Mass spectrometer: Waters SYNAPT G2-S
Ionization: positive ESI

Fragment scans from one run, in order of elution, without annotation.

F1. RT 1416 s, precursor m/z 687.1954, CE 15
m/z 147.0661[73], 208.0336[32], 221.0811[28], 223.0785[27], 283.0483[28], 341.0131[84], 341.0234[43], 342.0150[50], 343.0148[100], 344.0149[34], 355.0627[25], 357.0701[64], 430.0927[37], 431.0884[89]

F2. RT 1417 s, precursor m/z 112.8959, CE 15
m/z 108.3536[100]

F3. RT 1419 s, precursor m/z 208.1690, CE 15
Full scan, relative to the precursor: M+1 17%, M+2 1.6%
m/z 151.1009[5], 162.0911[22], 163.1022[6], 165.1120[4], 165.1181[9], 176.1059[19], 176.1117[4], 177.1156[23], 178.1217[43], 179.1242[7], 192.1385[80], 193.1445[71], 193.1700[5], 208.1694[100]

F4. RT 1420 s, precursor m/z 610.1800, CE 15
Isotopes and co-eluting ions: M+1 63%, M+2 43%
m/z 147.0665[29], 221.0836[53], 222.0897[12], 266.9986[81], 267.9983[14], 281.0495[42], 281.0576[12], 282.0513[11], 326.9645[10], 355.0681[100], 356.0699[39], 357.0704[19], 400.9818[26], 401.9868[12]

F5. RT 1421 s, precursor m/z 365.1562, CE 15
m/z 121.0507[40], 170.0658[34], 209.9139[39], 210.1293[40], 218.1386[50], 262.1679[35], 265.2591[33], 292.1564[39], 308.1755[89], 324.3259[80], 325.0437[51], 326.9663[71], 326.9733[39], 365.1552[100]

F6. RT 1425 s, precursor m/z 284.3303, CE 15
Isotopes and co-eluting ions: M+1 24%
m/z 103.0544[3], 105.0689[2], 116.9851[2], 119.0781[3], 162.9678[4], 164.9444[2], 178.9677[3], 190.1263[4], 192.1369[3], 225.0014[4], 225.1194[3], 269.1928[3], 270.2263[4], 284.3310[100]

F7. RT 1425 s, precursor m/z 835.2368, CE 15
m/z 147.0669[31], 207.0332[27], 221.0852[54], 222.0861[27], 267.0001[36], 281.0523[100], 283.0480[28], 341.0158[33], 343.0190[27], 355.0700[51], 356.0683[40], 356.0773[33], 357.0640[95], 357.0740[21]

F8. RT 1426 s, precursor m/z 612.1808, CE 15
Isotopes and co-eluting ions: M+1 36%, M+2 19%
m/z 149.0460[33], 221.0835[100], 266.9950[43], 267.9997[57], 268.9943[49], 281.0493[42], 282.0546[40], 283.0480[47], 355.0675[76], 356.0656[60], 356.0760[33], 357.0610[32], 357.0714[69], 402.9832[33]

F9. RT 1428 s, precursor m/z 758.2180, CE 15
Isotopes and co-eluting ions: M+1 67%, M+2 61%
m/z 147.0652[26], 207.0327[20], 221.0853[21], 266.9968[15], 281.0514[100], 282.0532[20], 283.0485[9], 326.9656[12], 341.0178[51], 342.0149[8], 355.0687[18], 415.0336[17], 429.0875[17], 503.1078[13]

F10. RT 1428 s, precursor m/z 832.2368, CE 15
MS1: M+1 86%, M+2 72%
m/z 147.0662[16], 207.0331[18], 221.0841[49], 266.9990[35], 281.0509[74], 282.0544[13], 326.9656[10], 341.0168[24], 355.0687[100], 356.0696[28], 357.0676[25], 415.0362[12], 429.0893[8], 832.2289[10]

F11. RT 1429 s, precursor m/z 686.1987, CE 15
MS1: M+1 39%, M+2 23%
m/z 147.0656[26], 207.0331[50], 221.0845[52], 267.0007[49], 267.9999[33], 341.0183[95], 342.0140[46], 342.0226[39], 343.0152[100], 355.0693[26], 357.0670[30], 429.0836[29], 430.0883[47], 431.0848[67]

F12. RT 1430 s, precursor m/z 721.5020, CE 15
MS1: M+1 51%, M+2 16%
m/z 160.8998[15], 176.8752[22], 204.1251[15], 255.2319[11], 272.9824[100], 283.2671[17], 286.1841[14], 299.1951[18], 385.9413[10], 479.4578[12], 540.4694[12], 603.9509[12], 704.6157[11], 721.5115[53]

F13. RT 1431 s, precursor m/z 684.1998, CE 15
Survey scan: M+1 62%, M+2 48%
m/z 147.0650[24], 207.0326[35], 221.0839[49], 266.9990[22], 281.0465[15], 281.0525[14], 341.0166[100], 342.0173[37], 343.0135[21], 355.0683[34], 400.9850[18], 429.0807[15], 429.0891[43], 430.0879[16]

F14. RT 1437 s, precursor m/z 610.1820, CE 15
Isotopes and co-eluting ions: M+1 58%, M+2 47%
m/z 147.0667[31], 221.0844[54], 222.0868[21], 266.9987[74], 267.9980[21], 268.9974[16], 281.0469[43], 281.0538[45], 282.0531[24], 355.0631[34], 355.0697[100], 356.0701[46], 357.0655[34], 400.9817[29]

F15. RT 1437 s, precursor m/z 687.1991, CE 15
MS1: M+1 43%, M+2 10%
m/z 147.0654[51], 207.0275[62], 222.0846[59], 281.0494[55], 324.9850[50], 341.0187[100], 343.0120[45], 343.0206[87], 344.0139[57], 356.0705[58], 357.0696[62], 429.0868[63], 431.0807[90], 432.0809[89]

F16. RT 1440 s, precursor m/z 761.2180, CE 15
m/z 147.0675[20], 149.0621[20], 207.0322[22], 221.0878[18], 223.0819[21], 281.0495[73], 282.0525[100], 283.0510[95], 284.0475[19], 328.9634[20], 342.0144[22], 343.0121[44], 355.0719[17], 357.0688[20]

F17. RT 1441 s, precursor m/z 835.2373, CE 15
m/z 221.0814[43], 221.0871[54], 222.0849[27], 266.9993[59], 281.0514[100], 282.0548[38], 283.0500[67], 341.0188[44], 355.0706[89], 356.0717[73], 357.0658[99], 358.0699[28], 417.0282[27], 808.5842[27]

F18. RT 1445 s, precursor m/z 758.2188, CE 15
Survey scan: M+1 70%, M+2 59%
m/z 147.0654[21], 207.0329[21], 221.0839[25], 266.9971[11], 281.0511[100], 282.0512[25], 283.0513[10], 326.9660[12], 341.0179[53], 342.0146[13], 355.0727[17], 415.0344[11], 429.0873[14], 758.2176[10]

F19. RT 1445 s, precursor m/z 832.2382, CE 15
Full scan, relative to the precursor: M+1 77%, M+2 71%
m/z 147.0664[15], 207.0321[20], 221.0844[43], 222.0875[9], 266.9987[27], 281.0509[70], 282.0506[18], 283.0525[9], 326.9654[14], 341.0172[19], 355.0704[100], 356.0703[32], 357.0612[9], 400.9837[9]

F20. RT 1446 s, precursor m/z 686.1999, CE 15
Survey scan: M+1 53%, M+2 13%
m/z 147.0648[37], 221.0846[26], 222.0853[29], 223.0827[34], 266.9983[31], 281.0529[24], 282.0515[31], 341.0174[100], 342.0172[70], 343.0105[34], 343.0209[37], 355.0676[30], 357.0695[37], 430.0856[42]

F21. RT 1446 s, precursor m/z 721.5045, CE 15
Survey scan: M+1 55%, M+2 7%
m/z 112.8974[62], 114.8940[42], 121.9651[35], 176.8730[51], 325.3357[34], 352.2516[58], 419.0250[39], 445.9281[34], 532.0688[40], 533.3548[42], 536.1516[43], 609.3915[35], 695.6075[33], 721.5036[100]

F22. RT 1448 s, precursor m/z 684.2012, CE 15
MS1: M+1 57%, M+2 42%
m/z 147.0664[14], 207.0328[33], 221.0829[34], 222.0865[9], 266.9994[20], 281.0500[21], 341.0167[100], 342.0192[27], 355.0698[21], 400.9820[15], 429.0876[39], 430.0891[19], 431.0885[9], 684.1961[10]

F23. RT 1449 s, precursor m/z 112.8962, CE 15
m/z 112.6351[100]

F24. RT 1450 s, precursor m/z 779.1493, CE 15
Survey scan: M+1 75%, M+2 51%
m/z 114.8931[9], 228.8218[9], 255.2418[12], 376.9255[8], 390.0986[10], 401.8592[8], 509.4581[12], 510.4610[15], 523.2418[10], 532.3986[9], 550.3567[34], 745.5238[9], 762.7871[9], 779.1477[100]

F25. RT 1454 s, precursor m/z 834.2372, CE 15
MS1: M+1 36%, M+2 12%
m/z 207.0317[20], 221.0842[67], 222.0840[21], 266.9995[42], 281.0504[53], 282.0522[33], 283.0496[37], 341.0181[23], 342.0185[22], 355.0697[100], 356.0694[55], 357.0609[27], 357.0691[29], 834.2422[20]

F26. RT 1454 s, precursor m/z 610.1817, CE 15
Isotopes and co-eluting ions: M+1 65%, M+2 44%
m/z 147.0661[26], 221.0788[9], 221.0847[38], 222.0855[10], 266.9986[86], 267.9992[12], 268.9962[9], 281.0522[50], 283.0519[11], 285.0111[10], 355.0691[100], 356.0663[32], 356.0771[12], 400.9812[23]

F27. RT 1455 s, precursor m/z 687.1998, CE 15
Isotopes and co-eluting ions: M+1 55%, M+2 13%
m/z 147.0667[85], 207.0306[68], 221.0838[54], 222.0838[32], 266.9975[39], 268.9945[29], 281.0475[36], 341.0110[67], 341.0194[46], 343.0117[100], 343.0205[42], 344.0143[42], 357.0645[41], 431.0823[60]

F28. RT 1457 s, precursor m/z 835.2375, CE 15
m/z 147.0673[50], 207.0308[29], 221.0836[58], 223.0844[29], 266.9975[42], 268.9993[26], 281.0496[96], 282.0534[52], 283.0494[67], 341.0173[28], 355.0659[46], 355.0729[59], 356.0654[33], 357.0672[100]

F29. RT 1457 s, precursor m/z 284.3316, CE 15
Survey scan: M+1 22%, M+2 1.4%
m/z 107.0479[2], 123.0901[2], 141.1496[4], 170.0688[3], 196.9759[4], 212.1088[3], 215.1555[3], 222.9409[4], 228.1049[2], 240.2388[5], 250.9699[2], 266.9970[4], 269.9715[2], 284.3301[100]

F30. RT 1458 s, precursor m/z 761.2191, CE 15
m/z 147.0653[33], 207.0291[32], 207.0362[30], 221.0845[55], 281.0445[32], 281.0531[82], 282.0521[42], 283.0478[100], 327.9682[32], 341.0196[30], 343.0196[29], 355.0730[30], 357.0695[29], 761.2144[23]

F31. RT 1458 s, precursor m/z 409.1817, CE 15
m/z 160.9015[29], 166.0796[24], 180.0894[22], 180.1735[33], 188.0341[22], 195.0837[29], 215.1245[39], 298.3552[29], 338.1877[27], 351.2195[22], 353.1849[30], 374.3046[22], 395.2276[50], 409.1798[100]

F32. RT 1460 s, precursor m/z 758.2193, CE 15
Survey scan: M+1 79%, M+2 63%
m/z 147.0658[25], 207.0324[24], 221.0844[36], 266.9998[7], 281.0514[100], 282.0502[21], 326.9658[17], 341.0175[38], 343.0156[11], 355.0699[17], 415.0319[10], 429.0878[13], 503.1044[14], 758.2156[12]

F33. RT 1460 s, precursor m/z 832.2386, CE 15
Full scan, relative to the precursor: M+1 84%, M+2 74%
m/z 147.0664[15], 207.0329[22], 221.0849[44], 266.9986[29], 281.0507[71], 282.0541[12], 283.0482[10], 326.9654[12], 341.0125[14], 341.0199[16], 355.0696[100], 356.0699[17], 357.0661[11], 832.2384[11]

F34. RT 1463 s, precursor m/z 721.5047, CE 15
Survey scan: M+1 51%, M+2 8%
m/z 112.8938[96], 112.8979[100], 160.9035[43], 186.9447[39], 323.8907[55], 328.0832[50], 345.0723[40], 350.7419[46], 372.6616[42], 394.2661[37], 452.9491[68], 548.6259[72], 706.5363[60], 721.5112[48]

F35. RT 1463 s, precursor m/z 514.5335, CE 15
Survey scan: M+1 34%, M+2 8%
m/z 133.1037[3], 176.8748[5], 226.2556[3], 240.2703[23], 241.2680[4], 241.2775[4], 422.4623[19], 422.4723[32], 422.4808[13], 423.4720[16], 423.4824[9], 424.4781[8], 425.4916[3], 514.5308[100]

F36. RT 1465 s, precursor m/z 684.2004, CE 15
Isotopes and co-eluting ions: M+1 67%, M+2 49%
m/z 147.0661[18], 207.0323[33], 221.0846[36], 266.9951[14], 267.0019[17], 281.0519[27], 341.0176[100], 342.0173[35], 343.0150[15], 355.0690[49], 356.0698[15], 400.9840[15], 429.0864[60], 430.0933[13]

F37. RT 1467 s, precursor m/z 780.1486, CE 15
m/z 114.8930[14], 176.8781[10], 193.0391[12], 227.1979[19], 417.7326[14], 495.3737[12], 495.4468[13], 498.1228[10], 604.8467[15], 637.6496[10], 647.2706[13], 679.5867[16], 780.1406[100], 780.1587[58]

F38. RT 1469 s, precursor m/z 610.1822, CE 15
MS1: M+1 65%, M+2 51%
m/z 123.8971[19], 147.0654[32], 221.0845[58], 266.9984[83], 268.0007[12], 281.0465[19], 281.0530[30], 355.0689[100], 356.0637[14], 356.0725[26], 357.0681[16], 400.9842[24], 402.9816[11], 415.0323[13]

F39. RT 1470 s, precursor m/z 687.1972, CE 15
m/z 147.0665[47], 208.0267[28], 221.0841[63], 266.9994[44], 341.0182[68], 342.0127[30], 342.0223[68], 343.0084[30], 343.0182[100], 344.0199[40], 355.0685[28], 430.0862[38], 431.0871[48], 432.0892[42]

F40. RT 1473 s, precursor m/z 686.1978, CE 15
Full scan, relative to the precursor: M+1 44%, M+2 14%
m/z 207.0322[49], 221.0842[51], 266.9990[43], 267.9973[26], 281.0512[23], 341.0159[92], 342.0188[61], 343.0132[100], 343.0229[25], 356.0717[24], 429.0904[37], 430.0893[32], 431.0793[24], 431.0929[25]

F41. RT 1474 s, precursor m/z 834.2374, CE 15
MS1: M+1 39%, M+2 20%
m/z 207.0312[23], 221.0845[45], 222.0843[17], 266.9999[29], 281.0500[76], 282.0489[21], 283.0490[28], 341.0188[20], 342.0161[24], 355.0699[100], 356.0697[61], 357.0677[64], 417.0346[18], 834.2391[18]

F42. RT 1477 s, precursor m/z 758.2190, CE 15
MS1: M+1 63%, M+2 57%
m/z 147.0657[40], 207.0327[16], 221.0823[20], 221.0872[20], 266.9994[14], 281.0507[100], 282.0548[19], 283.0486[19], 326.9660[14], 341.0173[46], 342.0195[17], 355.0701[24], 415.0364[23], 503.1058[14]

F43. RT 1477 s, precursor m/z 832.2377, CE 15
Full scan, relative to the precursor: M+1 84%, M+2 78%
m/z 147.0659[22], 221.0847[50], 266.9977[20], 281.0504[61], 282.0511[9], 283.0485[10], 326.9664[9], 341.0175[29], 355.0689[100], 356.0695[39], 357.0659[12], 400.9831[11], 415.0369[13], 832.2316[10]

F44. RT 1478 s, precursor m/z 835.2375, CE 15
m/z 207.0324[30], 221.0839[36], 223.0853[23], 266.9986[39], 281.0501[100], 282.0528[52], 283.0453[21], 341.0192[23], 343.0106[26], 355.0663[69], 355.0771[26], 356.0672[63], 357.0701[90], 835.2350[28]

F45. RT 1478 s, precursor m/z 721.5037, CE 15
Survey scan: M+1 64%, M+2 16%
m/z 112.8959[48], 114.8946[38], 283.2599[31], 297.2849[35], 313.7367[55], 340.3183[36], 372.3242[30], 498.1913[42], 508.8835[34], 686.4054[31], 696.5362[49], 705.6324[40], 716.4194[39], 721.5132[100]

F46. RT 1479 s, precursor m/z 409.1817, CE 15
m/z 109.1047[39], 176.8813[35], 186.1042[56], 202.1312[100], 222.0019[38], 234.2223[32], 268.2630[32], 306.1857[37], 314.2815[63], 327.0722[40], 348.2542[34], 370.0518[41], 378.0904[39], 409.1788[57]

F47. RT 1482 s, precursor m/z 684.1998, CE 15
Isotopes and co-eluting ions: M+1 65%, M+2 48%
m/z 147.0658[24], 207.0327[35], 221.0837[47], 266.9983[37], 281.0527[21], 324.9856[13], 341.0177[100], 342.0178[16], 343.0128[15], 355.0679[36], 400.9844[12], 429.0866[51], 430.0883[17], 431.0865[15]

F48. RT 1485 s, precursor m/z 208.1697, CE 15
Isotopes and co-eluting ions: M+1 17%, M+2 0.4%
m/z 135.0701[5], 148.0756[5], 162.0930[15], 163.0969[7], 165.1168[4], 176.1067[24], 177.1127[15], 178.1221[41], 179.1249[5], 192.1387[85], 193.1447[56], 193.1710[5], 194.1502[9], 208.1697[100]

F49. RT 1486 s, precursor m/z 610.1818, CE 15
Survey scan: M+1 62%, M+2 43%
m/z 147.0658[26], 148.0657[14], 151.0474[35], 221.0840[59], 266.9984[65], 268.0003[17], 268.9966[13], 281.0534[41], 282.0532[17], 283.0477[13], 355.0686[100], 356.0669[18], 357.0695[15], 400.9820[18]

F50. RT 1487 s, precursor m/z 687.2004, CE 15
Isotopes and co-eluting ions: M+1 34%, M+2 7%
m/z 147.0672[43], 207.0326[66], 209.0303[37], 221.0838[30], 281.0513[42], 283.0475[45], 341.0168[66], 342.0166[57], 343.0159[100], 355.0689[32], 357.0637[35], 429.0903[34], 430.0898[49], 431.0818[30]

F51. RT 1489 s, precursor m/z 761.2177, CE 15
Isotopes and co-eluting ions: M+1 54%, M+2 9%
m/z 147.0631[20], 147.0676[22], 207.0292[17], 266.9991[28], 281.0507[100], 282.0507[56], 283.0470[28], 283.0573[18], 284.0500[20], 341.0162[38], 343.0157[36], 356.0748[14], 417.0370[23], 761.2188[20]

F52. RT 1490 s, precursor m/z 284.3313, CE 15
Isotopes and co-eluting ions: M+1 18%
m/z 109.1035[4], 130.9501[2], 144.0677[2], 148.0895[3], 151.1034[2], 168.0959[3], 170.0934[2], 189.0406[2], 193.1495[3], 223.9340[2], 242.1098[4], 252.1368[2], 268.2992[3], 284.3318[100]

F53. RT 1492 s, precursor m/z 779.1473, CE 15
m/z 116.8919[9], 175.0910[5], 176.8762[7], 282.8388[5], 345.2387[6], 368.1231[6], 420.3632[5], 463.0314[6], 564.3380[5], 627.1529[6], 754.4739[8], 754.5618[6], 769.5951[5], 779.1484[100]

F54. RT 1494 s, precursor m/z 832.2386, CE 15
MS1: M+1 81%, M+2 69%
m/z 147.0654[25], 207.0319[16], 221.0843[52], 222.0838[13], 266.9989[22], 281.0503[69], 282.0516[23], 341.0197[27], 355.0699[100], 356.0689[32], 357.0686[11], 400.9839[10], 429.0878[9], 832.2344[10]

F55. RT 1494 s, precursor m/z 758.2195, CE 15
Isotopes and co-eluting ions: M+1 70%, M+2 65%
m/z 147.0656[22], 149.0457[11], 207.0329[26], 221.0858[19], 281.0508[100], 282.0470[14], 282.0542[13], 283.0510[18], 326.9697[14], 341.0185[56], 342.0170[17], 355.0684[18], 415.0368[19], 503.1043[12]

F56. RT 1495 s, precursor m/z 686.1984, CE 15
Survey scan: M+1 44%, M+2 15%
m/z 207.0330[62], 208.0301[37], 221.0836[79], 267.0035[32], 267.9991[29], 281.0502[30], 341.0127[57], 341.0199[58], 342.0162[72], 343.0139[100], 356.0724[34], 357.0690[36], 430.0950[29], 431.0816[57]

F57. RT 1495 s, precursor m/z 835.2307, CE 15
m/z 147.0631[41], 147.0671[29], 221.0876[44], 223.0808[69], 266.9990[41], 268.0007[32], 268.9923[38], 281.0504[100], 282.0478[60], 283.0458[77], 355.0693[86], 356.0703[74], 357.0678[85], 835.2382[31]

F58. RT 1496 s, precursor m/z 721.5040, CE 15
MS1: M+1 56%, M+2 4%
m/z 112.8959[55], 154.1237[24], 176.8753[29], 193.1207[23], 203.1800[22], 247.2147[20], 263.8409[26], 329.2634[30], 417.7587[28], 538.6802[26], 571.2177[28], 588.4208[22], 646.7524[27], 721.4992[100]

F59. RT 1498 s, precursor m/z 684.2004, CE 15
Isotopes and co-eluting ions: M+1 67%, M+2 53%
m/z 147.0655[26], 207.0331[38], 221.0843[62], 266.9957[26], 267.0028[17], 281.0508[38], 341.0172[100], 342.0172[37], 343.0135[21], 355.0697[54], 357.0662[16], 400.9855[20], 429.0870[48], 430.0862[22]
